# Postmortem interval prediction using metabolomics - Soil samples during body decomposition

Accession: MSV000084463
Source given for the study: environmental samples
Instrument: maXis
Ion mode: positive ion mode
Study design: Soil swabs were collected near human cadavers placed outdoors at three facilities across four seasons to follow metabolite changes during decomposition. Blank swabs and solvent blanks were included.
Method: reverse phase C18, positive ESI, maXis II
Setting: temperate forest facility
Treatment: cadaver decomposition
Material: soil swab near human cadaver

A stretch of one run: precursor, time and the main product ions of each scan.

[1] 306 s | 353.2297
94.915 | 7; 113.099 | 8
123.070 | 6; 135.083 | 7
149.061 | 11; 153.111 | 6
175.098 | 7; 179.101 | 6
181.083 | 18; 185.129 | 7
187.136 | 7; 215.135 | 6
221.135 | 6; 223.096 | 7
237.105 | 15; 249.184 | 6
251.107 | 10; 260.094 | 6
268.198 | 6; 275.111 | 7
277.082 | 6; 317.206 | 7
333.209 | 9; 333.282 | 8
334.213 | 7; 334.239 | 17
334.293 | 7; 336.127 | 6
337.254 | 6; 350.291 | 6
351.122 | 6; 351.150 | 6
351.213 | 52; 351.269 | 10
351.302 | 37; 353.228 | 100

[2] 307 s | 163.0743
105.007 | 10; 105.034 | 23
108.069 | 8; 119.084 | 10
163.073 | 100

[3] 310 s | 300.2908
95.077 | 29; 114.109 | 33
135.084 | 54; 149.070 | 28
153.130 | 26; 157.119 | 23
159.111 | 23; 163.136 | 33
165.136 | 31; 185.112 | 39
191.175 | 37; 195.100 | 25
207.166 | 27; 210.159 | 20
211.107 | 28; 217.169 | 28
225.138 | 27; 227.061 | 19
227.122 | 21; 229.170 | 23
243.089 | 19; 258.218 | 26
262.216 | 27; 263.207 | 21
263.225 | 24; 264.241 | 42
265.223 | 24; 265.247 | 46
271.077 | 23; 280.230 | 100
281.177 | 31; 281.213 | 27
281.235 | 54; 281.267 | 30
282.275 | 32; 298.270 | 37

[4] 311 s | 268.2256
91.058 | 9; 95.083 | 12
111.120 | 8; 121.099 | 3
125.070 | 10; 125.098 | 27
141.128 | 8; 153.094 | 12
155.110 | 10; 163.107 | 10
169.122 | 9; 177.162 | 12
204.180 | 7; 205.186 | 6
205.206 | 15; 213.118 | 5
215.189 | 11; 221.154 | 11
228.037 | 10; 232.216 | 5
233.184 | 31; 237.147 | 9
249.183 | 7; 251.151 | 10
251.196 | 63; 252.183 | 10
268.225 | 100

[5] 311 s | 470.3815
109.104 | 7; 135.103 | 6
139.073 | 5; 143.098 | 5
152.112 | 5; 160.080 | 6
165.156 | 5; 169.105 | 6
170.111 | 8; 186.153 | 11
187.143 | 9; 188.088 | 10
233.078 | 10; 236.154 | 5
247.158 | 7; 257.146 | 5
259.120 | 9; 261.068 | 5
261.109 | 16; 275.091 | 7
275.189 | 5; 278.222 | 6
280.229 | 5; 281.154 | 5
297.231 | 5; 298.270 | 7
303.136 | 6; 303.166 | 8
410.163 | 6; 423.267 | 5
433.289 | 6; 451.364 | 5
468.208 | 5; 468.242 | 7
468.307 | 15; 470.386 | 100

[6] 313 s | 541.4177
103.909 | 5; 129.092 | 5
130.050 | 16; 130.122 | 7
148.067 | 7; 163.151 | 6
175.093 | 5; 189.117 | 6
196.132 | 6; 200.103 | 5
233.077 | 8; 233.157 | 6
234.040 | 5; 237.127 | 7
245.129 | 6; 265.179 | 6
266.265 | 5; 269.195 | 5
300.288 | 5; 303.207 | 5
318.151 | 5; 325.223 | 5
331.206 | 6; 335.220 | 11
357.256 | 5; 361.196 | 7
381.210 | 5; 457.303 | 5
485.313 | 6; 525.356 | 5
538.304 | 6; 538.354 | 5
539.216 | 7; 539.308 | 7
539.362 | 9; 541.420 | 100

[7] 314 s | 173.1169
107.041 | 3; 109.077 | 8
109.107 | 19; 111.084 | 14
113.053 | 10; 116.109 | 6
126.101 | 7; 155.104 | 7
173.120 | 100

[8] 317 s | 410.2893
96.085 | 11; 102.056 | 10
107.082 | 10; 124.070 | 10
126.052 | 34; 130.050 | 32
141.133 | 14; 148.055 | 70
148.113 | 11; 153.124 | 10
155.148 | 11; 162.138 | 10
163.140 | 11; 185.053 | 11
185.139 | 11; 193.122 | 11
195.113 | 10; 209.085 | 11
233.227 | 14; 237.147 | 16
239.163 | 11; 241.158 | 10
245.155 | 12; 245.192 | 13
245.219 | 11; 248.251 | 10
263.215 | 12; 367.168 | 10
374.212 | 12; 392.156 | 11
392.213 | 10; 393.193 | 13
393.226 | 11; 394.289 | 11
408.252 | 34; 408.306 | 100

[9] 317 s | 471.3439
136.051 | 23; 137.053 | 23
149.133 | 22; 159.119 | 48
162.974 | 25; 175.147 | 22
187.097 | 22; 188.128 | 40
189.112 | 27; 189.175 | 23
201.160 | 26; 219.178 | 51
223.173 | 32; 225.157 | 29
233.081 | 82; 233.173 | 27
235.208 | 26; 261.112 | 100
265.219 | 24; 277.189 | 29
285.090 | 23; 293.207 | 22
295.200 | 24; 297.237 | 22
321.243 | 27; 325.199 | 28
407.323 | 35; 425.348 | 27
435.244 | 22; 435.341 | 41
452.295 | 23; 453.321 | 54
469.229 | 27; 469.305 | 53
469.358 | 39; 469.395 | 26

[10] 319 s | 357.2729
76.044 | 13; 91.052 | 14
93.072 | 13; 107.051 | 17
107.085 | 12; 109.062 | 11
121.014 | 12; 121.093 | 12
123.056 | 11; 135.082 | 12
149.060 | 14; 163.075 | 73
179.068 | 68; 187.065 | 18
204.145 | 12; 207.144 | 13
221.152 | 13; 235.155 | 14
247.168 | 19; 275.208 | 11
283.225 | 13; 291.103 | 14
301.218 | 16; 304.201 | 14
310.100 | 12; 319.221 | 100
320.227 | 28; 337.212 | 30
338.251 | 14; 339.215 | 11
342.254 | 11; 355.144 | 16
355.182 | 19; 355.241 | 20
355.278 | 34; 357.273 | 48

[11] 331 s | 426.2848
84.043 | 2; 93.070 | 3
95.083 | 6; 98.057 | 3
102.053 | 10; 130.050 | 16
141.126 | 12; 148.060 | 41
173.118 | 2; 180.994 | 2
181.158 | 2; 183.088 | 2
183.136 | 20; 184.143 | 4
195.119 | 3; 233.222 | 3
240.160 | 3; 251.230 | 10
252.241 | 4; 261.192 | 3
279.225 | 25; 297.235 | 6
362.262 | 3; 380.277 | 16
381.282 | 4; 407.253 | 2
407.314 | 3; 408.268 | 27
409.222 | 4; 409.290 | 10
410.281 | 2; 411.276 | 4
424.242 | 2; 424.307 | 4
424.334 | 3; 426.279 | 100

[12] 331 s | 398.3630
83.081 | 3; 97.100 | 3
105.032 | 4; 116.077 | 8
116.107 | 22; 119.089 | 3
129.042 | 4; 143.109 | 3
148.052 | 3; 159.104 | 3
180.147 | 3; 184.074 | 3
205.122 | 3; 249.175 | 3
250.123 | 4; 253.237 | 4
261.092 | 3; 269.050 | 5
270.209 | 4; 283.109 | 3
294.283 | 3; 295.224 | 7
296.194 | 3; 299.235 | 4
325.254 | 6; 340.032 | 4
351.283 | 3; 357.073 | 3
361.297 | 3; 363.256 | 8
363.296 | 3; 378.269 | 3
381.265 | 3; 382.235 | 3
396.291 | 9; 398.359 | 100

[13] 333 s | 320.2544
105.075 | 5; 107.087 | 5
111.118 | 7; 117.068 | 7
121.102 | 6; 125.136 | 5
131.098 | 6; 133.103 | 6
137.089 | 7; 149.023 | 7
149.063 | 5; 161.137 | 5
163.055 | 7; 176.124 | 5
178.969 | 5; 181.120 | 6
191.093 | 7; 197.008 | 4
209.043 | 5; 209.065 | 5
247.166 | 4; 249.153 | 5
254.242 | 4; 282.258 | 5
283.221 | 4; 293.244 | 7
299.267 | 6; 300.233 | 5
300.256 | 5; 301.212 | 9
302.204 | 7; 303.226 | 6
303.262 | 4; 304.289 | 5
318.079 | 4; 320.256 | 100

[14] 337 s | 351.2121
97.078 | 21; 101.051 | 12
109.076 | 10; 112.991 | 8
122.998 | 8; 125.093 | 9
157.102 | 8; 163.145 | 9
165.093 | 10; 167.077 | 8
171.096 | 8; 179.073 | 11
179.131 | 9; 180.136 | 8
189.044 | 8; 209.120 | 11
211.081 | 9; 215.019 | 8
225.103 | 14; 233.066 | 16
234.087 | 16; 239.136 | 10
243.128 | 9; 261.209 | 24
265.148 | 8; 272.216 | 9
294.219 | 8; 299.173 | 8
332.274 | 16; 333.206 | 18
335.224 | 10; 335.268 | 17
335.302 | 18; 349.187 | 24
349.325 | 33; 351.212 | 100

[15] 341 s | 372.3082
99.080 | 4; 107.082 | 4
118.053 | 5; 121.068 | 6
124.116 | 4; 137.124 | 4
143.111 | 5; 149.049 | 5
152.079 | 6; 153.130 | 4
154.051 | 4; 162.141 | 4
172.063 | 5; 177.054 | 4
183.146 | 4; 184.123 | 4
201.115 | 5; 209.148 | 4
220.223 | 4; 233.223 | 6
240.119 | 4; 246.191 | 4
257.144 | 4; 261.223 | 4
293.196 | 4; 313.199 | 7
319.232 | 4; 321.198 | 6
324.299 | 6; 326.248 | 4
352.254 | 8; 354.253 | 4
354.307 | 6; 355.295 | 4
356.208 | 4; 372.311 | 100

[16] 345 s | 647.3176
331.190 | 5; 333.202 | 72
334.206 | 18; 335.215 | 9
337.103 | 100; 338.109 | 11

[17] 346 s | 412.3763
85.022 | 3; 95.086 | 7
101.052 | 2; 102.048 | 2
114.006 | 2; 125.073 | 2
130.050 | 3; 130.125 | 30
138.904 | 2; 149.063 | 2
153.087 | 2; 177.164 | 3
185.177 | 2; 189.116 | 3
229.147 | 2; 233.177 | 2
247.247 | 3; 248.238 | 2
250.165 | 2; 263.234 | 2
265.222 | 3; 277.163 | 2
277.222 | 3; 289.246 | 2
293.210 | 2; 295.224 | 6
308.258 | 3; 345.915 | 2
378.298 | 2; 395.236 | 3
410.133 | 2; 410.232 | 2
410.270 | 2; 410.301 | 3
410.334 | 3; 412.377 | 100

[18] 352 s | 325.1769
95.086 | 15; 123.043 | 6
124.042 | 7; 124.093 | 6
134.085 | 8; 135.124 | 8
138.975 | 17; 149.130 | 7
156.946 | 11; 156.989 | 27
165.082 | 6; 175.105 | 8
201.144 | 9; 204.133 | 6
205.152 | 6; 208.183 | 6
211.092 | 7; 213.050 | 100
214.058 | 11; 215.147 | 10
223.142 | 7; 223.179 | 9
231.130 | 6; 248.252 | 6
269.076 | 14; 269.108 | 53
275.216 | 6; 277.210 | 6
305.163 | 9; 305.249 | 27
307.231 | 25; 309.240 | 7
323.210 | 9; 323.238 | 17
323.267 | 12; 325.172 | 35

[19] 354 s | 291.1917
99.079 | 4; 111.084 | 3
165.103 | 2; 166.108 | 2
167.110 | 3; 168.182 | 2
170.122 | 2; 191.145 | 3
209.104 | 4; 223.138 | 1
243.037 | 4; 247.058 | 1
247.202 | 2; 253.068 | 3
271.227 | 2; 272.240 | 3
273.178 | 4; 275.199 | 7
289.201 | 3; 291.189 | 100

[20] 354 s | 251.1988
74.913 | 50; 81.059 | 73
91.046 | 57; 95.086 | 89
97.103 | 49; 106.075 | 73
107.083 | 100; 112.101 | 89
113.089 | 70; 121.097 | 54
127.070 | 89; 133.095 | 70
141.076 | 65; 147.118 | 91
161.136 | 74; 169.122 | 18
181.123 | 82; 195.128 | 42
205.165 | 74; 210.071 | 88
215.167 | 64; 233.169 | 53

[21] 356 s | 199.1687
81.053 | 11; 86.044 | 9
94.073 | 3; 95.081 | 11
97.050 | 10; 97.067 | 23
98.072 | 12; 101.090 | 10
107.060 | 10; 107.084 | 22
111.081 | 31; 111.121 | 10
115.047 | 14; 115.112 | 13
116.076 | 11; 121.096 | 34
125.068 | 11; 125.096 | 41
129.092 | 23; 135.056 | 10
137.138 | 11; 139.089 | 10
139.143 | 27; 143.105 | 18
159.117 | 3; 163.106 | 8
163.150 | 94; 164.150 | 8
181.155 | 100; 181.800 | 2
182.163 | 26

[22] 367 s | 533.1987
98.098 | 2; 105.034 | 39
106.040 | 6; 121.069 | 2
133.085 | 4; 149.058 | 20
150.061 | 4; 160.994 | 5
163.076 | 100; 164.078 | 11
165.083 | 2; 179.002 | 2
193.087 | 5; 197.015 | 4
209.111 | 3; 215.028 | 8
221.114 | 5; 293.099 | 8
294.089 | 2; 301.103 | 3
308.316 | 2; 319.047 | 3
351.143 | 14; 352.145 | 4
362.126 | 48; 363.133 | 9
381.100 | 5; 399.109 | 19
400.118 | 4; 503.073 | 4
503.135 | 33; 504.148 | 8
505.154 | 3; 521.146 | 8
531.372 | 5; 531.476 | 3

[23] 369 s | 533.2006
89.063 | 7; 105.034 | 49
106.041 | 5; 121.066 | 7
133.088 | 27; 160.994 | 11
161.979 | 6; 163.074 | 99
164.076 | 11; 165.092 | 10
168.108 | 6; 175.094 | 7
177.080 | 7; 177.109 | 20
179.000 | 10; 209.119 | 5
221.128 | 6; 229.212 | 5
265.167 | 5; 293.213 | 6
309.195 | 6; 319.039 | 14
351.142 | 7; 362.126 | 100
363.138 | 11; 364.107 | 6
381.095 | 24; 399.111 | 45
451.223 | 6; 503.045 | 10
503.133 | 53; 504.137 | 20
521.147 | 13; 522.145 | 8
530.384 | 7; 531.475 | 7

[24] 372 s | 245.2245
105.074 | 6; 106.067 | 5
107.091 | 3; 123.126 | 5
133.101 | 8; 147.106 | 6
149.128 | 7; 161.136 | 10
163.143 | 3; 175.148 | 7
176.161 | 5; 189.166 | 4
217.194 | 4; 219.180 | 3
227.116 | 4; 245.226 | 100

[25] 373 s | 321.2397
85.103 | 2; 119.085 | 2
121.095 | 2; 136.999 | 1
137.101 | 1; 143.113 | 2
145.091 | 1; 151.101 | 2
166.171 | 1; 169.156 | 2
175.145 | 2; 181.131 | 2
185.102 | 1; 185.155 | 3
193.153 | 2; 217.166 | 1
221.222 | 1; 225.179 | 2
257.146 | 1; 257.210 | 2
263.185 | 2; 263.235 | 4
281.232 | 1; 291.195 | 2
302.210 | 1; 303.185 | 2
303.217 | 5; 304.204 | 1
304.230 | 3; 305.168 | 1
305.198 | 1; 305.244 | 1
318.320 | 1; 319.219 | 5
319.310 | 16; 321.240 | 100

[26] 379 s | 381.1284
84.031 | 11; 109.051 | 8
143.093 | 8; 164.109 | 8
169.087 | 8; 175.150 | 8
179.128 | 8; 181.125 | 10
182.159 | 7; 183.124 | 9
211.090 | 8; 211.130 | 9
252.110 | 8; 261.050 | 9
261.108 | 70; 262.119 | 21
281.234 | 14; 292.224 | 9
293.293 | 7; 306.229 | 10
309.171 | 9; 320.240 | 8
336.289 | 8; 337.251 | 9
359.219 | 11; 362.291 | 8
363.208 | 14; 363.262 | 10
363.306 | 34; 364.223 | 17
364.301 | 8; 365.304 | 9
373.278 | 9; 379.155 | 24
379.276 | 41; 381.124 | 100

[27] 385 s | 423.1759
82.070 | 3; 85.025 | 3
125.070 | 3; 137.099 | 3
144.065 | 3; 144.081 | 4
149.099 | 3; 163.102 | 3
176.099 | 3; 205.129 | 3
213.164 | 3; 247.209 | 3
252.182 | 4; 263.219 | 3
264.244 | 3; 282.047 | 4
283.255 | 3; 291.200 | 3
293.111 | 4; 301.139 | 12
333.308 | 4; 352.267 | 4
367.287 | 3; 371.199 | 3
386.302 | 3; 387.291 | 5
407.301 | 4; 408.330 | 4
420.287 | 4; 421.213 | 11
421.257 | 6; 421.284 | 9
421.329 | 3; 421.379 | 6
421.412 | 3; 423.176 | 100

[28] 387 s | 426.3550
85.032 | 5; 95.062 | 2
109.103 | 2; 139.053 | 2
163.149 | 2; 171.061 | 2
185.089 | 2; 193.157 | 2
203.185 | 2; 209.191 | 2
247.236 | 2; 265.185 | 2
265.257 | 3; 269.161 | 2
295.237 | 2; 297.189 | 4
301.180 | 4; 302.126 | 2
302.149 | 2; 305.151 | 2
305.173 | 3; 309.209 | 2
311.192 | 2; 311.210 | 2
324.333 | 3; 326.242 | 2
352.294 | 2; 367.307 | 2
409.318 | 2; 409.344 | 2
411.295 | 2; 423.164 | 3
424.092 | 4; 424.178 | 36
424.324 | 4; 426.356 | 100

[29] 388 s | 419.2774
85.104 | 2; 105.034 | 3
109.079 | 2; 109.100 | 2
121.098 | 2; 133.060 | 1
133.086 | 4; 153.116 | 2
163.036 | 2; 163.077 | 22
164.027 | 2; 164.053 | 1
164.079 | 3; 179.166 | 2
187.036 | 2; 197.001 | 2
207.049 | 2; 221.124 | 2
227.127 | 2; 239.091 | 1
239.141 | 2; 259.085 | 2
262.096 | 2; 268.219 | 2
280.129 | 2; 293.109 | 2
367.167 | 2; 383.287 | 2
399.229 | 1; 401.157 | 2
401.214 | 2; 401.363 | 2
417.225 | 2; 417.289 | 2
417.340 | 4; 419.275 | 100

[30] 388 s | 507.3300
91.053 | 3; 95.052 | 3
96.040 | 2; 99.018 | 2
111.088 | 2; 115.076 | 2
119.088 | 2; 127.080 | 2
131.085 | 2; 133.087 | 6
161.126 | 3; 165.079 | 2
171.064 | 2; 177.115 | 3
205.123 | 2; 207.075 | 2
212.139 | 2; 213.099 | 2
225.067 | 3; 225.108 | 2
249.082 | 2; 259.119 | 2
262.216 | 2; 277.215 | 3
291.199 | 2; 303.241 | 2
319.223 | 4; 321.216 | 2
327.201 | 3; 413.317 | 2
448.369 | 2; 489.312 | 2
504.301 | 2; 505.235 | 2
505.316 | 7; 507.329 | 100

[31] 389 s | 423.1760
95.083 | 1; 107.083 | 1
139.101 | 1; 156.037 | 1
157.100 | 1; 163.077 | 1
173.101 | 1; 180.993 | 1
181.103 | 1; 183.117 | 1
197.092 | 1; 207.040 | 1
217.166 | 1; 227.133 | 1
239.150 | 3; 243.099 | 1
247.243 | 1; 249.147 | 1
261.111 | 1; 263.154 | 1
266.297 | 1; 277.173 | 1
293.208 | 1; 294.124 | 1
298.203 | 1; 299.165 | 1
301.136 | 15; 307.225 | 1
387.261 | 1; 387.291 | 1
396.423 | 1; 403.289 | 2
420.288 | 1; 421.292 | 4
421.352 | 3; 423.177 | 100

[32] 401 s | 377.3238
85.102 | 5; 90.063 | 5
98.063 | 6; 99.112 | 5
107.071 | 4; 133.079 | 12
146.111 | 4; 149.043 | 4
150.060 | 5; 167.139 | 4
175.034 | 5; 177.108 | 7
178.112 | 4; 195.123 | 87
196.057 | 4; 196.136 | 5
217.135 | 4; 226.176 | 5
233.142 | 4; 235.165 | 5
239.145 | 4; 252.189 | 6
257.167 | 7; 262.194 | 4
263.223 | 4; 266.221 | 6
267.203 | 5; 271.270 | 6
282.250 | 4; 315.111 | 4
333.182 | 4; 335.344 | 6
340.280 | 5; 361.288 | 14
375.301 | 10; 377.321 | 100

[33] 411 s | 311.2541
91.054 | 4; 95.085 | 4
109.058 | 4; 109.103 | 4
111.068 | 4; 123.121 | 11
125.060 | 6; 135.118 | 3
139.098 | 4; 149.100 | 4
150.131 | 4; 152.112 | 4
153.095 | 5; 153.158 | 5
156.112 | 4; 163.146 | 4
178.102 | 4; 179.140 | 4
184.149 | 4; 197.114 | 4
197.155 | 6; 205.157 | 5
227.054 | 3; 233.202 | 3
236.167 | 4; 259.231 | 5
266.260 | 3; 275.180 | 6
277.203 | 3; 277.218 | 4
292.199 | 3; 292.239 | 6
293.210 | 7; 293.246 | 3
309.237 | 7; 311.251 | 100

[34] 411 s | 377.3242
89.041 | 8; 95.078 | 6
100.109 | 5; 122.102 | 7
123.115 | 8; 127.151 | 12
128.145 | 5; 133.087 | 13
141.169 | 7; 149.043 | 7
151.091 | 5; 152.102 | 7
167.105 | 6; 168.099 | 5
177.118 | 5; 195.093 | 32
195.121 | 100; 196.123 | 12
197.128 | 7; 202.105 | 6
206.185 | 7; 209.132 | 6
235.149 | 13; 240.233 | 7
250.150 | 5; 271.267 | 6
279.211 | 5; 358.279 | 10
359.254 | 6; 360.286 | 6
361.191 | 7; 361.350 | 7
375.217 | 6; 375.309 | 19
375.729 | 5; 377.320 | 54

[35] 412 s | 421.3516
85.103 | 7; 89.060 | 18
95.076 | 5; 97.098 | 6
123.117 | 7; 133.084 | 57
139.037 | 13; 141.016 | 7
152.992 | 15; 162.978 | 10
171.098 | 6; 177.109 | 19
180.988 | 61; 183.200 | 5
195.125 | 8; 198.993 | 11
221.137 | 9; 227.228 | 6
237.032 | 7; 237.052 | 24
239.146 | 100; 240.157 | 11
243.208 | 8; 245.243 | 6
255.058 | 9; 271.267 | 17
272.251 | 6; 277.213 | 8
293.107 | 10; 311.086 | 11
311.134 | 6; 367.148 | 11
367.187 | 42; 402.280 | 7
405.297 | 6; 405.353 | 7

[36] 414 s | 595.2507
97.071 | 12; 125.062 | 8
133.089 | 16; 164.109 | 7
168.146 | 7; 177.121 | 8
230.063 | 9; 233.157 | 8
260.114 | 7; 261.093 | 11
271.215 | 10; 273.195 | 7
280.151 | 8; 293.215 | 7
295.236 | 11; 296.217 | 7
299.150 | 8; 310.199 | 7
314.237 | 9; 325.214 | 9
326.307 | 10; 359.269 | 8
361.136 | 7; 375.147 | 37
389.310 | 7; 415.158 | 7
473.211 | 13; 578.374 | 9
578.407 | 8; 592.342 | 9
592.401 | 8; 593.291 | 13
593.329 | 21; 593.388 | 26
593.473 | 9; 595.255 | 100

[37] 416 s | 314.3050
76.076 | 3; 97.101 | 3
105.032 | 5; 124.059 | 3
125.131 | 3; 126.096 | 2
133.078 | 3; 135.044 | 2
149.059 | 94; 149.137 | 3
150.046 | 2; 150.067 | 9
155.142 | 2; 161.137 | 2
173.128 | 2; 175.098 | 3
179.170 | 2; 183.133 | 2
189.115 | 2; 199.152 | 2
221.231 | 2; 237.100 | 2
239.238 | 2; 245.227 | 4
259.195 | 2; 263.233 | 3
264.243 | 3; 278.199 | 2
295.219 | 6; 296.289 | 14
298.046 | 3; 299.252 | 2
303.176 | 3; 312.251 | 5
312.274 | 6; 314.306 | 100

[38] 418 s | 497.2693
97.099 | 3; 111.115 | 3
125.097 | 4; 139.110 | 4
141.118 | 3; 149.098 | 5
171.107 | 3; 183.090 | 4
183.139 | 5; 189.112 | 10
193.165 | 3; 197.110 | 3
198.153 | 3; 199.104 | 4
211.168 | 3; 217.105 | 8
221.232 | 3; 263.233 | 5
281.243 | 5; 295.233 | 4
345.202 | 5; 430.255 | 3
461.198 | 3; 476.332 | 3
477.350 | 6; 478.370 | 3
479.338 | 5; 479.411 | 4
480.369 | 6; 481.348 | 4
494.354 | 8; 494.391 | 3
495.250 | 4; 495.344 | 5
495.405 | 3; 497.268 | 100

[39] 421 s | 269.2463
85.095 | 34; 95.085 | 43
97.099 | 43; 110.098 | 36
127.113 | 36; 147.064 | 36
155.085 | 57; 155.108 | 16
189.156 | 35; 190.783 | 26
191.059 | 31; 194.197 | 46
198.177 | 29; 200.152 | 34
205.187 | 39; 207.218 | 27
208.178 | 64; 211.192 | 42
211.212 | 33; 212.198 | 49
219.205 | 59; 220.200 | 29
223.209 | 46; 229.215 | 82
230.221 | 16; 233.230 | 22
234.227 | 30; 237.231 | 100
238.225 | 33; 240.204 | 25
250.173 | 29; 251.153 | 26
251.181 | 50; 251.208 | 73
253.200 | 37; 267.143 | 26

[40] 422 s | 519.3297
95.085 | 2; 97.061 | 3
99.049 | 2; 125.053 | 2
163.141 | 2; 185.115 | 2
207.098 | 3; 207.138 | 2
221.116 | 3; 224.097 | 3
225.105 | 3; 233.071 | 3
239.088 | 100; 239.240 | 3
240.089 | 14; 240.926 | 2
241.095 | 2; 256.090 | 5
261.105 | 4; 266.135 | 2
287.072 | 3; 303.221 | 2
332.247 | 2; 373.211 | 3
378.317 | 3; 387.246 | 3
395.235 | 3; 431.394 | 3
464.369 | 2; 483.378 | 2
516.327 | 3; 516.383 | 5
516.440 | 2; 517.329 | 5
517.397 | 4; 519.333 | 15
